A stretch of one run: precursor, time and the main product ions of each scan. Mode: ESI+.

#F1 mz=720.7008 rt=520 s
strong (>30%): 720.699
medium (5-30%): 579.537 59.062
weak (<5%): 619.603 685.666 644.651 626.616 88.110 718.420 661.631 619.643 618.604

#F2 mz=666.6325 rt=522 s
strong (>30%): 666.640 648.635
medium (5-30%): 631.570 630.617 369.354 367.323 339.293 264.277 610.390 264.263 630.647 252.267
weak (<5%): 631.614 498.268 649.343 282.282 630.593 393.341 609.379 649.654 618.609 349.317 339.312

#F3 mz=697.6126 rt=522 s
strong (>30%): 370.358 582.542 369.354 59.062 680.554 580.535
medium (5-30%): 581.530 638.628 311.220 580.568 618.616 652.750 293.210 293.218 147.112
weak (<5%): 309.279 680.604 679.693

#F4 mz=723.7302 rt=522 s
strong (>30%): 723.727
medium (5-30%): 663.455 88.113 618.619
weak (<5%): 607.394 636.633 551.330 706.494 608.576 264.268 706.520 59.061 250.251 495.287 664.446 664.472 495.263 370.352 580.349

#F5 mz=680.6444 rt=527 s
strong (>30%): 663.455 607.394
medium (5-30%): 551.326 495.267 662.645
weak (<5%): 439.204 645.588

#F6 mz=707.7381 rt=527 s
strong (>30%): 707.736
medium (5-30%): 88.112 620.630 429.241
weak (<5%): 672.601 690.613 667.247 337.272 410.380 317.104 647.546 644.634 59.063 648.535 338.263 689.551 620.664 602.608 317.122 317.135 581.388

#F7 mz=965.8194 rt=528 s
strong (>30%): 184.073 686.430 687.440 687.567 687.663 905.610 672.625 907.737
medium (5-30%): 685.587 685.440 905.684 878.707 683.551 686.669 880.723 686.621 687.492 864.700 685.554 413.257 687.644 962.658 935.288 906.485 905.529 878.662 907.772 947.751

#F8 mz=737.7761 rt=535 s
strong (>30%): 88.112 632.635 650.649
medium (5-30%): 264.269 702.576
weak (<5%): 614.622 579.539 720.518 735.389

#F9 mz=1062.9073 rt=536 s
strong (>30%): 672.626 1062.905
medium (5-30%): 413.265

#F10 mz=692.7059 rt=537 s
strong (>30%): 692.701 414.271 413.267
medium (5-30%): 301.141 302.145 59.062
weak (<5%): 657.583 393.335 674.674 339.291

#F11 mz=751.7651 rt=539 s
strong (>30%): 751.769 710.387 88.112
medium (5-30%): 646.651 711.387 664.665
weak (<5%): 89.115 278.285

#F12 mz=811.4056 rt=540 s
strong (>30%): 811.405
medium (5-30%): 709.381 184.073
weak (<5%): 600.510 751.641 185.074 752.543

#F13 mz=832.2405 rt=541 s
strong (>30%): 832.244
medium (5-30%): 355.070 773.509 649.516 281.052 184.073
weak (<5%): 772.625 415.047 221.086 429.085 341.017 503.108 772.582 601.520 773.417 627.546 503.125 687.648 147.068 520.461 577.130 575.507 774.602 295.111 600.501 674.656 829.937 743.473

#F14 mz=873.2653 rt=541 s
strong (>30%): 873.271
medium (5-30%): 786.615 786.579 184.071 600.514 813.659
weak (<5%): 812.959 59.061 813.443 576.524 813.593 575.517 856.744 815.712 815.683 855.675 814.543 815.644 815.741 791.589 185.074 687.655 574.489 554.431 268.975 451.216 785.590 711.708

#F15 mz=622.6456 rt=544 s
strong (>30%): 622.648
medium (5-30%): 604.639 268.299 354.375
weak (<5%): 286.311 282.317 605.594 605.624 311.298 338.350 338.333 620.674 254.294

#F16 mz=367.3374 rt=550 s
strong (>30%): 88.113 89.115
weak (<5%): 322.310 367.336

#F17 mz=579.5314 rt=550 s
strong (>30%): 301.141
medium (5-30%): 579.535

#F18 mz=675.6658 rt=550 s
strong (>30%): 640.629
medium (5-30%): 360.352 675.666
weak (<5%): 658.641

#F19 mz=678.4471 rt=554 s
strong (>30%): 643.638
medium (5-30%): 660.665 642.639 641.629 362.358 361.355
weak (<5%): 292.299 661.649 363.360

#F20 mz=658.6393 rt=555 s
strong (>30%): 640.630
medium (5-30%): 658.644 360.351

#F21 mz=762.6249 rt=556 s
strong (>30%): 680.622
medium (5-30%): 465.394 547.473 463.379 491.407 601.516 573.486 184.072 519.439 702.606 517.430 745.645
weak (<5%): 545.461 575.509 489.394

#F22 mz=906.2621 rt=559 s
strong (>30%): 906.262
medium (5-30%): 429.091 355.071
weak (<5%): 341.020 281.051 221.084 503.107 889.236 295.105 207.033 415.032 651.156 400.990 889.702 595.473

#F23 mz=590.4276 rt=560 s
strong (>30%): 590.427
medium (5-30%): 573.396 291.229 572.561 573.422
weak (<5%): 572.600 89.064 573.379 385.344 165.093 239.150

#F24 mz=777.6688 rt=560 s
strong (>30%): 777.670
medium (5-30%): 717.490
weak (<5%): 59.061 759.726 717.464 702.728 760.783 760.623 59.071 491.410

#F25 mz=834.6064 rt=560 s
strong (>30%): 834.599
medium (5-30%): 184.071
weak (<5%): 522.461 775.523 817.686 521.460 523.473 651.527 550.495 651.559 577.513 523.454 793.619 774.529 746.460 561.328 504.159 816.661 816.762 775.567 649.531 357.063 817.670 788.637 785.734

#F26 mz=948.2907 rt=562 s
strong (>30%): 948.297
medium (5-30%): 931.795
weak (<5%): 59.063 931.766 636.505 931.846 888.577 888.612 888.684 784.587 766.788 886.527 881.499 637.501 878.110 863.599 863.694 285.155 918.817 805.555 781.544 651.504

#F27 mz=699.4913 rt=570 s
strong (>30%): 699.491
medium (5-30%): 601.522 579.539
weak (<5%): 664.646 383.363 579.581 664.616 120.965 682.650 639.146 370.354

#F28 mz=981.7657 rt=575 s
strong (>30%): 429.092 281.054 430.090 355.073 431.092 505.106 503.109 356.068 504.109 221.083 282.051
medium (5-30%): 341.017 357.065 283.050 923.726 415.029 417.035 295.105 896.670 965.271 343.015 416.028 207.032 595.472 222.086 921.673 266.999 964.279

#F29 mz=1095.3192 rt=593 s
strong (>30%): 1095.328
weak (<5%): 900.723 849.692 925.722 849.715 59.063 184.071 950.781 244.959 1035.557 950.696 950.759

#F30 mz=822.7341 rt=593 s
strong (>30%): 822.737
medium (5-30%): 523.461 576.507 550.474
weak (<5%): 522.463 525.470 575.490 524.457 577.505 549.476 578.514 548.475 524.479 605.546 805.710 547.453 551.497 521.447 787.803 805.794 548.452 805.758 604.543 574.499 526.478 552.487 745.620 805.686

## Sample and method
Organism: Homo sapiens
Neuropathy: Neuropathy
Material: plasma
Clinical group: Pre-diabetic
Method: reversed-phase LC-MS QTOF positive mode
Dataset: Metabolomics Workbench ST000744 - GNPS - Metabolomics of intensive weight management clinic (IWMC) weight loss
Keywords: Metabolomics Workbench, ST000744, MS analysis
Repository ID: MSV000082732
